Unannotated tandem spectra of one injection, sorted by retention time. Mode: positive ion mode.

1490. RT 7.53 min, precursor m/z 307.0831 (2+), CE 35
M/Z	Abundance %
130.010	85
231.174	4
242.706	25
245.063	4
260.797	8
269.636	29
270.903	3
275.579	45
288.993	66
298.579	73
355.127	100
381.097	6
409.131	14
466.181	4
484.049	65
538.167	18

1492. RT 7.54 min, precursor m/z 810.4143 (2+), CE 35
M/Z	Abundance %
666.050	11
667.110	3
680.096	48
681.098	8
722.561	10
723.531	4
728.183	4
736.595	100
737.583	16
787.930	13
788.696	6
793.110	5
794.017	4
801.754	11
994.404	4
1065.440	9
1066.458	5
1164.453	18
1165.465	10
1166.509	4
1221.517	7
1222.507	4

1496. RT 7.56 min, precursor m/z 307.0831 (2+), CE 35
M/Z	Abundance %
130.042	76
235.081	3
242.685	25
245.040	5
260.831	7
269.638	30
270.933	5
275.608	41
288.979	66
298.573	72
355.082	100
380.853	6
409.131	14
466.144	3
484.113	55
538.140	14

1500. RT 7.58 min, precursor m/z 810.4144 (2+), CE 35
M/Z	Abundance %
666.121	14
680.066	54
681.057	11
722.567	14
723.558	5
727.857	4
736.518	100
737.618	24
788.062	18
789.040	4
793.208	7
794.167	4
801.405	4
802.037	13
994.385	5
1065.433	9
1066.424	4
1164.491	20
1165.469	13
1166.506	4
1221.560	9
1222.523	6

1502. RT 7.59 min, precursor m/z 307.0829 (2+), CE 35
M/Z	Abundance %
130.075	82
234.863	3
242.715	26
244.953	3
260.992	6
269.617	28
270.887	5
275.660	34
288.947	65
298.563	67
355.076	100
381.066	7
409.138	14
466.114	3
484.095	62
538.140	13

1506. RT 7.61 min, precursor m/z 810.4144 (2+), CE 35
M/Z	Abundance %
308.194	5
439.245	3
456.143	4
665.786	11
666.569	17
671.470	4
680.040	95
680.989	24
722.622	21
723.618	5
727.639	6
728.515	5
736.334	98
736.995	100
737.924	10
787.877	17
788.553	13
793.268	10
793.946	4
801.843	26
994.436	7
995.377	4
1065.390	12
1066.395	9
1067.462	3
1164.442	37
1165.497	19
1166.479	5
1221.469	11
1222.585	10

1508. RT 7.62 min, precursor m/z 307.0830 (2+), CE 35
M/Z	Abundance %
130.069	82
231.010	3
235.016	4
242.694	27
244.950	5
260.828	9
269.594	30
271.064	5
275.644	42
288.969	85
298.556	76
355.047	100
380.975	8
409.049	14
484.040	59
538.150	16

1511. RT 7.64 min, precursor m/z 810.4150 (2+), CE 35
M/Z	Abundance %
308.209	4
666.044	14
667.019	4
679.781	31
680.558	36
681.660	5
722.645	12
723.627	3
727.842	6
736.543	100
737.526	22
788.103	17
789.073	4
793.262	5
793.992	4
801.761	14
802.584	4
994.380	5
995.330	4
1065.419	8
1066.381	4
1164.423	20
1165.401	12
1166.426	4
1221.493	9
1222.589	6

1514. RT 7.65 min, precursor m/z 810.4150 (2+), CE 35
M/Z	Abundance %
308.169	3
666.128	14
667.031	5
680.128	54
681.016	15
722.719	15
723.572	4
736.708	100
737.524	20
787.811	6
788.567	13
793.324	4
794.079	4
801.807	26
802.483	39
994.368	4
995.357	3
1065.438	7
1066.403	8
1164.430	15
1165.472	18
1166.422	6
1221.551	6
1222.537	9

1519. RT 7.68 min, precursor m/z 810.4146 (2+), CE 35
M/Z	Abundance %
665.892	7
666.731	13
679.939	25
680.584	44
681.405	3
722.791	13
723.574	5
728.022	3
736.364	28
737.055	100
787.921	3
788.565	17
794.085	5
801.813	18
802.524	46
994.410	4
995.469	4
1065.379	6
1066.459	10
1164.452	15
1165.463	24
1166.480	7
1221.465	4
1222.516	10
1223.577	3

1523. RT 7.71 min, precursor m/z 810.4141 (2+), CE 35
M/Z	Abundance %
665.801	6
666.525	8
679.787	27
680.603	31
722.311	7
723.060	8
736.578	100
737.543	15
788.158	16
793.544	6
801.779	12
994.461	4
1065.386	7
1066.448	4
1164.448	17
1165.428	13
1166.498	3
1221.476	6
1222.560	6

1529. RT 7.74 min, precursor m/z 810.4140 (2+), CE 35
M/Z	Abundance %
308.167	4
456.289	3
538.267	3
665.809	11
666.486	15
679.775	45
680.531	50
681.598	4
713.827	3
722.643	26
723.558	5
727.789	8
736.340	100
737.072	88
737.982	6
787.880	16
788.572	15
793.021	9
793.935	6
801.352	4
801.991	22
994.482	7
995.425	4
1065.383	13
1066.469	8
1164.473	34
1165.519	20
1166.529	5
1221.540	14
1222.540	8
1223.502	4

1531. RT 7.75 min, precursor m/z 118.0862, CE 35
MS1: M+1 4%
M/Z	Abundance %
72.059	100

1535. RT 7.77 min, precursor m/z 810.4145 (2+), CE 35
M/Z	Abundance %
308.151	4
456.127	4
665.856	12
666.564	10
679.826	43
680.487	50
681.479	4
722.332	10
723.035	15
728.008	6
736.401	100
737.059	88
738.024	7
788.061	29
788.850	5
792.905	5
793.710	8
794.431	3
801.916	27
994.511	6
995.431	4
1065.441	13
1066.375	7
1164.457	30
1165.504	18
1166.493	5
1221.408	11
1222.447	8
1223.578	3
1358.465	3

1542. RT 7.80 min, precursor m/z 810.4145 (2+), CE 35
M/Z	Abundance %
308.251	5
456.332	3
538.307	3
666.070	25
667.044	6
671.476	3
680.070	82
681.035	18
722.381	12
723.102	16
727.841	6
736.373	100
737.050	90
737.880	8
788.059	21
789.175	6
793.514	11
794.682	4
801.727	23
802.444	4
994.422	6
995.409	5
1065.426	12
1066.374	8
1067.443	3
1164.470	31
1165.465	16
1166.589	7
1221.507	13
1222.484	9
1223.455	5

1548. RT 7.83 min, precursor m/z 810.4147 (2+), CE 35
M/Z	Abundance %
308.279	4
439.221	3
456.239	4
538.269	4
666.109	23
666.996	4
671.362	4
680.108	91
681.133	14
722.387	13
723.063	15
727.689	5
728.500	4
736.335	93
737.008	100
738.081	9
787.931	19
788.588	12
789.455	3
793.232	10
793.944	4
801.444	8
802.078	22
994.320	7
1065.403	14
1066.466	8
1164.414	27
1165.471	19
1166.508	6
1221.505	12
1222.437	10
1223.517	3

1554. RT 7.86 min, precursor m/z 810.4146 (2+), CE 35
M/Z	Abundance %
308.256	4
456.245	3
665.785	12
666.553	12
671.548	5
680.058	81
680.963	13
681.731	4
722.322	12
723.079	13
727.658	7
728.390	3
736.325	85
737.075	100
788.158	26
793.215	9
793.931	4
801.822	23
994.428	6
995.453	3
1065.424	13
1066.411	8
1164.451	30
1165.535	20
1166.503	5
1221.422	11
1222.368	7
1223.541	4

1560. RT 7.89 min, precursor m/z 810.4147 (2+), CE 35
M/Z	Abundance %
666.061	11
680.044	49
681.039	11
722.632	12
723.473	3
727.716	3
736.226	19
736.874	100
788.007	17
789.049	4
793.613	5
801.769	13
994.419	3
1065.444	8
1066.451	4
1164.433	18
1165.482	11
1166.529	4
1221.545	8
1222.442	5

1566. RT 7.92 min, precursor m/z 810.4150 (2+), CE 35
M/Z	Abundance %
308.246	5
439.012	4
456.246	4
538.233	3
666.081	21
667.004	4
680.044	80
681.073	17
722.619	20
723.503	4
727.785	5
728.510	4
736.344	95
736.988	100
737.981	10
788.037	25
788.872	4
793.440	10
794.539	4
801.745	25
802.670	6
994.376	7
995.485	3
1065.438	15
1066.429	6
1164.461	33
1165.473	18
1166.496	8
1221.549	13
1222.529	9
1223.504	5

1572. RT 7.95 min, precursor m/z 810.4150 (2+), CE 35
M/Z	Abundance %
666.087	14
680.022	48
681.086	12
722.617	13
727.944	6
736.573	100
737.601	16
788.119	16
793.451	6
801.770	13
1065.471	9
1066.429	4
1164.447	20
1165.457	12
1166.557	5
1221.551	7
1222.526	4

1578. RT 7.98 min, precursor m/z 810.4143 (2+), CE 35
M/Z	Abundance %
308.243	3
666.065	14
679.798	29
680.521	30
681.608	4
722.423	8
723.198	7
728.138	5
736.605	100
737.534	19
788.054	14
793.227	7
794.087	4
801.812	15
994.370	3
1065.420	8
1066.477	5
1164.391	20
1165.430	11
1166.546	4
1221.449	8
1222.492	5

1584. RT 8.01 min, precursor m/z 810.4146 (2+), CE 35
M/Z	Abundance %
456.191	3
665.822	7
666.483	6
679.830	25
680.474	33
681.537	4
722.587	12
723.561	3
727.643	3
736.547	100
737.536	21
787.781	9
788.651	9
793.097	4
801.763	15
994.420	4
1065.442	8
1066.494	5
1164.481	18
1165.476	11
1166.486	4
1221.520	7
1222.574	5

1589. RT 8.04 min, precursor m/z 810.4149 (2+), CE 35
M/Z	Abundance %
308.215	4
456.238	4
626.357	3
666.087	19
667.011	5
679.757	46
680.601	57
722.374	10
723.080	14
728.152	4
736.354	100
737.126	86
780.330	3
787.849	13
788.558	12
793.122	9
794.023	8
801.731	21
802.516	6
994.346	6
1065.480	13
1066.601	6
1164.418	36
1165.450	16
1166.582	7
1221.562	12
1222.564	8

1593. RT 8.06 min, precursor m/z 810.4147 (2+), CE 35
M/Z	Abundance %
308.198	5
456.293	4
538.306	3
555.465	3
666.027	26
667.017	7
671.658	4
680.038	100
681.017	22
722.624	25
723.558	5
727.702	7
728.670	4
736.279	96
736.930	86
737.555	31
788.038	30
788.938	6
792.875	3
793.598	14
795.492	3
801.688	28
802.454	4
994.422	7
995.413	4
1065.431	16
1066.423	7
1164.474	37
1165.533	22
1166.522	7
1221.458	14
1222.514	11
1223.490	5

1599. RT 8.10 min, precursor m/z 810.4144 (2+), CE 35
M/Z	Abundance %
308.208	4
456.195	3
538.231	3
666.082	19
666.973	5
679.839	48
680.608	47
722.428	18
723.180	15
727.685	5
728.441	5
736.308	89
737.161	100
787.853	18
788.595	14
793.119	9
794.038	6
801.356	6
802.017	20
994.346	7
995.360	4
1065.454	13
1066.419	9
1164.495	29
1165.514	21
1166.450	6
1221.471	13
1222.482	10
1223.512	5
1358.714	3

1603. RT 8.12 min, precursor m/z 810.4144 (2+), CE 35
M/Z	Abundance %
665.847	6
666.569	11
679.860	22
680.506	37
722.786	13
736.168	6
736.863	100
788.170	12
789.007	5
793.731	4
801.799	31
802.453	27
994.368	4
1065.478	7
1066.450	6
1164.419	15
1165.452	15
1166.507	6
1221.496	6
1222.473	7

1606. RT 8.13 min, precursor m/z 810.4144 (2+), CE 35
M/Z	Abundance %
666.096	11
679.812	23
680.524	29
681.623	3
722.652	14
727.587	3
736.627	100
737.566	14
788.068	13
788.948	4
793.049	5
794.069	4
801.913	15
994.435	5
1065.439	8
1066.497	5
1164.411	17
1165.489	10
1166.583	4
1221.412	5
1222.498	5

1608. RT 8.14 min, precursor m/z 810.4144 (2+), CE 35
M/Z	Abundance %
666.064	14
680.054	52
681.084	11
722.620	11
723.560	3
727.719	3
736.583	100
737.522	28
788.138	15
789.153	4
793.629	6
801.802	28
802.502	8
994.374	4
1065.444	9
1066.444	5
1164.457	19
1165.536	11
1166.549	4
1221.596	8
1222.534	6

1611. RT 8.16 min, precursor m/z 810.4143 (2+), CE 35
M/Z	Abundance %
308.150	4
666.083	13
680.073	54
681.056	15
722.596	14
727.800	4
728.610	3
736.573	100
737.498	23
787.853	12
788.667	8
793.552	8
801.723	13
802.498	3
994.391	4
1065.381	8
1066.429	5
1164.467	22
1165.456	12
1166.611	5
1221.509	8
1222.448	5

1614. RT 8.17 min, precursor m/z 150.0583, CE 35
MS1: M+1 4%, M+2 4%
M/Z	Abundance %
104.030	43
109.991	3
130.925	4
132.162	4
133.057	100
134.048	3

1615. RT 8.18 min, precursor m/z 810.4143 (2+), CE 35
M/Z	Abundance %
308.296	4
665.840	7
666.546	16
679.597	3
680.346	76
722.738	18
723.569	4
728.586	3
736.352	51
737.029	100
737.967	4
788.253	19
789.074	4
793.589	8
802.076	64
802.987	8
994.384	5
995.418	4
1065.376	9
1066.434	8
1164.468	22
1165.514	22
1166.469	6
1221.464	8
1222.510	9
1223.452	3

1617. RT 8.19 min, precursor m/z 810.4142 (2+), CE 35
M/Z	Abundance %
308.319	3
456.310	5
666.016	23
666.940	7
679.839	49
680.488	55
681.402	5
722.609	18
723.567	7
727.558	6
728.197	4
736.354	100
737.113	100
788.043	24
789.092	7
792.837	4
793.642	10
801.898	28
994.386	8
995.385	5
1065.447	16
1066.492	5
1164.459	31
1165.487	19
1166.470	7
1221.454	12
1222.520	8
1223.476	4

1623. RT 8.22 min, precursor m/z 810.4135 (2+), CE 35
M/Z	Abundance %
308.303	4
456.263	4
538.198	3
555.406	4
666.161	20
667.085	5
679.779	49
680.500	46
681.531	6
722.425	11
723.135	10
727.655	6
728.593	4
736.339	100
736.955	69
737.574	28
788.122	30
789.167	7
793.133	10
794.065	6
801.383	7
802.062	20
994.397	7
995.312	4
1065.428	14
1066.424	7
1164.436	27
1165.444	16
1166.544	10
1221.458	12
1222.562	8
1223.507	4

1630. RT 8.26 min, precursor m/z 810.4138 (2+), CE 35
M/Z	Abundance %
666.085	10
680.039	47
681.058	10
722.625	14
723.633	3
736.567	100
737.521	20
787.782	7
788.631	9
793.193	6
801.757	14
994.514	6
1065.423	8
1066.511	4
1164.444	18
1165.442	12
1166.530	4
1221.422	7
1222.509	5

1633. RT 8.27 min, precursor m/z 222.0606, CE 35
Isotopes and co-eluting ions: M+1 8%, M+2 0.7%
M/Z	Abundance %
113.013	47
130.120	4
136.917	5
143.039	7
152.061	56
169.046	42
176.075	3
179.988	5
181.045	3
194.082	3
204.085	100
204.959	59
212.995	3

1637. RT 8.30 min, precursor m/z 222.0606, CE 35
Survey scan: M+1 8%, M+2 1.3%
M/Z	Abundance %
113.089	10
152.098	10
169.048	12
178.899	22
186.822	100
187.887	4
204.070	22
204.953	18
207.013	5

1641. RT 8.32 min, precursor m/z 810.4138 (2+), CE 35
M/Z	Abundance %
308.214	5
666.122	16
667.050	5
679.765	45
680.572	52
722.564	21
723.462	4
727.631	4
728.363	4
736.342	100
737.121	90
788.046	23
789.085	6
793.202	13
793.984	4
801.710	25
802.467	4
994.381	6
995.377	3
1065.466	12
1066.437	6
1067.487	3
1164.413	32
1165.535	19
1166.575	8
1221.563	12
1222.535	7
1223.564	5

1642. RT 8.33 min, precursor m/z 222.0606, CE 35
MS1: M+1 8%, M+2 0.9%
M/Z	Abundance %
113.027	9
152.050	7
169.091	12
178.947	21
186.833	100
187.832	6
203.014	8
204.098	29
205.033	16
206.996	4

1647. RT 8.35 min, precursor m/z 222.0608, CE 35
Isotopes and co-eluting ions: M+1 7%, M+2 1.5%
M/Z	Abundance %
113.097	10
152.088	8
169.006	13
174.863	3
178.947	16
186.813	100
187.780	4
203.223	6
204.122	21
204.953	14
207.149	3

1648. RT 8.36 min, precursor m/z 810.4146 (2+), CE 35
M/Z	Abundance %
308.300	3
665.808	7
666.576	9
679.866	28
680.652	31
722.427	7
723.077	6
727.796	3
736.605	100
737.530	19
787.852	9
788.553	7
793.185	5
801.395	3
802.074	11
994.375	4
1065.435	7
1066.452	4
1164.476	17
1165.470	11
1166.471	4
1221.550	8
1222.558	5

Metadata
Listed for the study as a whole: Jatropha curcas, blank sample
Instrument: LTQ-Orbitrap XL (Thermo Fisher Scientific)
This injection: organism: Jatropha curcas; tissue: fruit; dev stage: stage 1 (female flower-buds)
Project: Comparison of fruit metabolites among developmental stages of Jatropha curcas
